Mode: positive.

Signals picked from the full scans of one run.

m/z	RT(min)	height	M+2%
353.262	13.15	2.1e1	-
102.031	13.15	7.1e0	-
137.969	13.17	1.2e1	-
114.021	13.18	1.0e1	-
113.020	13.20	3.1e1	-
156.989	13.20	1.3e1	-
149.029	13.20	8.6e0	-
158.964	13.22	2.5e1	-
184.982	13.23	4.3e1	-
435.232	13.23	1.6e1	-
169.977	13.23	1.0e1	-
100.514	13.23	5.2e1	-
143.964	13.23	4.7e1	-
145.963	13.23	2.2e1	-
165.986	13.23	1.8e1	-
417.224	13.26	3.7e1	-
140.995	13.26	3.7e1	-
591.079	13.26	7.1e0	-
112.519	13.27	2.4e1	-
142.992	13.27	1.5e1	-
138.979	13.27	1.4e1	-
182.967	13.28	4.1e1	-
101.076	13.28	2.5e1	-
110.023	13.30	2.6e1	-
158.002	13.30	1.4e1	-
184.983	13.33	5.3e1	-
457.211	13.34	2.1e1	-
114.019	13.34	7.1e0	-
145.959	13.35	2.5e1	-
435.228	13.36	2.4e1	-
117.965	13.37	1.3e1	-
155.000	13.37	8.5e0	-
154.970	13.38	1.4e1	-
101.015	13.38	1.1e1	-
245.872	13.39	1.5e1	-
184.987	13.39	5.7e1	-
182.965	13.39	2.8e1	-
142.991	13.40	1.5e1	-
144.986	13.40	7.1e0	-
140.999	13.42	3.8e1	-
243.881	13.42	3.5e1	-
491.134	13.42	1.0e1	-
128.956	13.43	9.1e0	-
186.978	13.45	2.9e1	-
101.511	13.45	1.2e1	-
284.905	13.45	1.1e1	-
125.971	13.45	8.2e0	-
143.964	13.45	5.2e1	-
243.879	13.45	3.0e1	-
101.012	13.45	9.3e0	-
100.963	13.45	7.1e0	-
182.969	13.46	2.3e1	-
223.985	13.46	2.1e1	-
149.028	13.46	7.1e0	-
100.018	13.47	2.1e1	-
156.993	13.47	1.1e1	-
158.006	13.48	1.5e1	-
114.022	13.48	1.1e1	-
145.963	13.49	1.9e1	-
142.995	13.49	1.2e1	-
111.122	13.50	8.1e0	-
115.969	13.50	2.2e1	-
241.877	13.51	2.0e1	-
137.967	13.51	8.9e0	-
582.183	13.51	7.1e0	-
184.986	13.52	5.3e1	-
687.087	13.52	7.1e0	-
641.064	13.53	1.5e1	-
682.097	13.53	7.1e0	-
145.957	13.54	2.2e1	-
117.964	13.55	1.0e1	-
541.162	13.56	4.1e1	-
137.971	13.56	1.4e1	-
609.114	13.56	8.1e0	-
141.986	13.56	4.6e1	-
512.188	13.56	9.1e0	-
156.983	13.56	7.1e0	-
304.960	13.57	2.3e1	-
100.963	13.57	1.1e1	-
531.231	13.58	8.7e0	-
290.603	13.59	3.9e1	-
158.004	13.59	1.0e1	-
448.236	13.60	5.1e1	-
313.253	13.60	2.3e1	-
142.993	13.60	1.6e1	-
506.224	13.61	4.8e1	-
271.088	13.61	2.6e1	-
467.239	13.61	1.0e1	-
124.966	13.61	7.1e0	-
509.254	13.61	1.3e1	-
965.466	13.62	6.0e1	-
1021.390	13.62	2.3e1	-
473.231	13.62	1.5e1	-
536.153	13.63	3.0e1	-
987.431	13.63	2.0e1	-
303.957	13.63	7.1e0	-
154.973	13.64	2.1e1	-
145.955	13.64	1.9e1	-
512.192	13.64	1.0e1	-
511.698	13.64	8.1e0	-
540.151	13.65	3.9e1	-
1022.390	13.65	1.2e1	-
302.967	13.66	6.1e1	-
541.155	13.67	5.5e1	-
506.232	13.67	5.5e1	-
182.959	13.67	2.9e1	-
142.992	13.67	2.0e1	-
245.879	13.67	1.6e1	-
988.430	13.67	1.1e1	-
101.015	13.67	8.3e0	-
1043.335	13.67	7.1e0	-
271.093	13.67	3.2e1	-
115.971	13.67	2.8e1	-
540.158	13.68	3.4e1	-
270.594	13.68	1.5e1	-
101.514	13.68	1.2e1	-
509.266	13.68	7.9e0	-
609.156	13.69	9.1e0	-
541.149	13.71	3.9e1	-
580.173	13.71	1.3e1	-
138.979	13.71	1.1e1	-
223.985	13.72	1.7e1	-
435.241	13.72	8.1e0	-
256.913	13.72	1.4e1	-
140.962	13.73	1.0e1	-
101.011	13.73	6.3e0	-
336.311	13.74	2.3e1	-
114.022	13.74	8.1e0	-
291.887	13.74	7.1e0	-
291.592	13.75	1.7e1	-
140.995	13.76	3.9e1	-
178.989	13.76	8.1e0	-
165.988	13.77	1.4e1	-
457.208	13.77	1.0e1	-
540.150	13.77	7.1e0	-
112.521	13.78	3.2e1	-
417.216	13.78	1.6e1	-
101.015	13.78	1.3e1	-
125.974	13.78	8.1e0	-
158.966	13.78	2.2e1	-
184.986	13.79	5.8e1	-
144.991	13.79	1.2e1	-
101.977	13.79	7.1e0	-
143.960	13.83	4.7e1	-
178.995	13.83	6.6e0	-
114.021	13.84	1.0e1	-
102.134	13.84	7.2e0	-
223.988	13.85	2.0e1	-
143.965	13.86	5.2e1	-
145.955	13.86	2.1e1	-
142.993	13.86	1.8e1	-
101.514	13.86	1.1e1	-
158.968	13.87	2.0e1	-
149.024	13.87	8.8e0	-
138.995	13.87	7.1e0	-
244.887	13.88	1.2e1	-
117.962	13.89	1.2e1	-
245.874	13.89	2.5e1	-
184.987	13.90	6.1e1	-
115.970	13.90	2.7e1	-
156.994	13.90	9.1e0	-
385.274	13.90	9.1e0	-
566.533	13.90	8.1e0	-
312.246	13.90	8.1e0	-
100.963	13.91	8.1e0	-
286.890	13.92	8.1e0	-
243.882	13.93	3.8e1	-
182.966	13.93	3.2e1	-
466.414	13.94	1.0e1	-
113.968	13.94	1.7e1	-
574.500	13.95	9.1e0	-
142.996	13.96	1.7e1	-
158.966	13.96	1.6e1	-
114.022	13.97	1.0e1	-
165.991	13.99	1.7e1	-
600.361	13.99	1.0e1	-
313.896	13.99	1.0e1	-
101.517	13.99	1.3e1	-
531.347	14.00	6.3e0	-
145.957	14.03	2.5e1	-
112.523	14.04	4.1e1	-
117.965	14.04	1.7e1	-
156.993	14.04	1.3e1	-
102.134	14.04	7.1e0	-
311.239	14.05	1.4e1	-
144.986	14.05	1.1e1	-
313.901	14.05	1.3e1	-
548.476	14.05	1.1e1	-
485.092	14.06	1.8e1	-
452.398	14.06	1.1e1	-
101.516	14.07	1.0e1	-
241.886	14.08	1.6e1	-
100.956	14.08	9.8e0	-
186.981	14.10	3.9e1	-
337.257	14.10	2.1e1	-
100.017	14.10	1.9e1	-
158.964	14.10	1.8e1	-
482.452	14.10	8.4e0	-
352.305	14.11	2.3e1	-
142.992	14.11	1.9e1	-
113.972	14.11	1.1e1	-
137.970	14.11	1.1e1	-
552.530	14.11	1.1e1	-
243.880	14.12	4.1e1	-
182.962	14.13	2.8e1	-
165.992	14.13	2.2e1	-
101.971	14.13	9.1e0	-
562.474	14.13	8.1e0	-
223.989	14.14	2.3e1	-
438.367	14.14	9.1e0	-
650.621	14.14	7.1e0	-
522.469	14.14	7.1e0	-
335.137	14.15	4.2e1	-
223.982	14.15	2.9e1	-
337.133	14.15	2.1e1	-
540.513	14.15	9.1e0	-
636.575	14.16	7.1e0	-
241.875	14.16	1.3e1	-
674.619	14.16	8.1e0	-
284.907	14.18	2.1e1	-
622.590	14.19	8.7e0	-
734.395	14.20	4.5e1	-
141.989	14.20	3.7e1	-
604.542	14.20	1.0e1	-
115.970	14.21	2.9e1	-
153.962	14.21	1.2e1	-
672.602	14.21	8.1e0	-
713.436	14.21	8.1e0	-
508.453	14.21	8.1e0	-
497.279	14.21	3.8e1	-
100.019	14.21	2.5e1	-
271.079	14.21	1.8e1	-
125.968	14.21	9.3e0	-
712.422	14.22	3.5e1	-
110.022	14.22	1.6e1	-
101.017	14.22	1.1e1	-
815.309	14.22	1.0e1	-
928.169	14.22	7.1e0	-
497.288	14.23	4.5e1	-
549.382	14.24	6.0e1	-
384.179	14.24	4.2e1	-
101.076	14.24	2.3e1	-
620.555	14.24	1.2e1	-
580.560	14.24	9.1e0	-
728.443	14.25	2.7e1	-
138.976	14.25	9.1e0	-
187.982	14.25	7.1e0	-
140.998	14.26	4.6e1	-
433.222	14.26	1.7e1	-
494.439	14.26	1.1e1	-
271.184	14.27	1.3e1	-
490.420	14.27	1.0e1	-
610.577	14.27	8.1e0	-
562.505	14.27	7.1e0	-
478.397	14.27	6.1e0	-
615.360	14.28	3.4e1	-
600.387	14.28	2.9e1	-
115.972	14.28	2.7e1	-
101.513	14.28	1.2e1	-
617.377	14.29	4.6e1	-
100.964	14.29	1.1e1	-
650.622	14.29	8.4e0	-
299.190	14.29	7.1e0	-
599.366	14.30	3.9e1	-
616.362	14.30	2.6e1	-
601.372	14.30	1.4e1	-
594.559	14.30	1.1e1	-
617.383	14.32	3.9e1	-
478.420	14.32	1.0e1	-
504.435	14.32	8.1e0	-
243.881	14.32	5.2e1	-
256.910	14.32	1.6e1	-
110.025	14.32	1.3e1	-
117.968	14.32	1.2e1	-
660.596	14.32	1.1e1	-
100.016	14.33	1.9e1	-
636.579	14.33	1.0e1	-
101.018	14.34	9.1e0	-
556.521	14.34	6.2e0	-
624.612	14.35	1.2e1	-
594.574	14.38	1.7e1	-
498.474	14.38	9.1e0	-
544.447	14.38	8.1e0	-
182.967	14.39	3.1e1	-
546.454	14.39	1.4e1	-
630.541	14.40	1.1e1	-
596.600	14.40	6.7e0	-
142.996	14.41	2.4e1	-
443.306	14.41	1.4e1	-
568.539	14.41	1.3e1	-
608.584	14.41	1.0e1	-
594.556	14.42	1.8e1	-
646.596	14.42	1.5e1	-
632.561	14.42	1.1e1	-
101.514	14.42	7.6e0	-
125.972	14.43	7.3e0	-
621.608	14.43	7.1e0	-
311.243	14.43	2.9e1	-
245.878	14.43	2.6e1	-
141.958	14.43	2.0e1	-
616.547	14.43	8.1e0	-
540.513	14.44	1.6e1	-
117.963	14.44	1.2e1	-
470.454	14.45	6.1e0	-
243.881	14.46	4.6e1	-
634.584	14.46	1.3e1	-
590.530	14.47	1.4e1	-
100.019	14.48	1.9e1	-
592.556	14.48	1.7e1	-
624.593	14.48	1.3e1	-
536.479	14.48	1.3e1	-
703.652	14.48	7.1e0	-
480.444	14.49	1.7e1	-
508.457	14.49	1.1e1	-
582.570	14.49	9.1e0	-
140.995	14.49	3.5e1	-
290.596	14.50	1.0e1	-
144.979	14.51	1.7e1	-
606.552	14.51	1.5e1	-
650.598	14.51	1.2e1	-
490.424	14.51	9.1e0	-
101.013	14.52	1.0e1	-
490.410	14.52	8.1e0	-
927.201	14.52	7.1e0	-
112.965	14.52	6.1e0	-
110.024	14.53	1.9e1	-
562.494	14.53	1.6e1	-
532.457	14.53	1.0e1	-
137.971	14.53	9.1e0	-
244.884	14.54	1.5e1	-
574.500	14.54	1.1e1	-
498.485	14.54	8.1e0	-
115.973	14.54	2.3e1	-
158.961	14.54	1.5e1	-
492.416	14.54	1.4e1	-
550.490	14.54	1.4e1	-
156.993	14.54	1.0e1	-
452.383	14.54	6.7e0	-
506.230	14.55	2.1e1	-
553.519	14.55	1.0e1	-
640.084	14.55	7.1e0	-
506.441	14.56	1.8e1	-
113.971	14.56	9.4e0	-
224.984	14.56	7.1e0	-
604.543	14.57	1.3e1	-
594.544	14.57	1.1e1	-
567.519	14.57	1.0e1	-
636.611	14.58	1.9e1	-
592.537	14.58	1.6e1	-
290.603	14.58	1.4e1	-
507.226	14.58	1.1e1	-
542.187	14.58	1.0e1	-
466.404	14.59	2.1e1	-
114.020	14.59	1.6e1	-
641.074	14.59	1.3e1	-
102.133	14.59	1.1e1	-
483.248	14.60	1.7e1	-
468.433	14.60	1.6e1	-
607.147	14.60	7.1e0	-
110.025	14.61	1.4e1	-
137.967	14.61	7.9e0	-
448.231	14.62	5.4e1	-
256.263	14.62	5.0e1	-
312.250	14.62	1.8e1	-
302.957	14.62	1.2e1	-
577.503	14.62	9.2e0	-
256.258	14.63	5.5e1	-
223.981	14.63	1.9e1	-
482.437	14.63	1.9e1	-
270.588	14.63	1.7e1	-
101.512	14.63	1.5e1	-
512.497	14.63	1.1e1	-
523.495	14.63	9.1e0	-
568.549	14.64	2.1e1	-
554.520	14.65	1.4e1	-
638.611	14.65	1.3e1	-
566.526	14.66	2.2e1	-
504.425	14.66	1.3e1	-
648.605	14.66	1.2e1	-
114.021	14.66	1.1e1	-
158.961	14.66	1.0e1	-
637.264	14.67	6.0e1	-
270.091	14.67	5.3e1	-
642.545	14.67	1.1e1	-
223.988	14.68	2.2e1	-
186.979	14.69	3.2e1	-
245.880	14.69	2.9e1	-
466.419	14.69	1.6e1	-
558.470	14.69	1.0e1	-
494.439	14.70	2.3e1	-
302.967	14.70	1.4e1	-
619.567	14.70	1.2e1	-
541.155	14.71	4.4e1	-
115.971	14.71	2.8e1	-
578.529	14.71	1.8e1	-
100.013	14.71	1.2e1	-
466.240	14.72	6.2e1	-
506.236	14.72	3.7e1	-
506.445	14.72	2.0e1	-
636.585	14.72	1.7e1	-
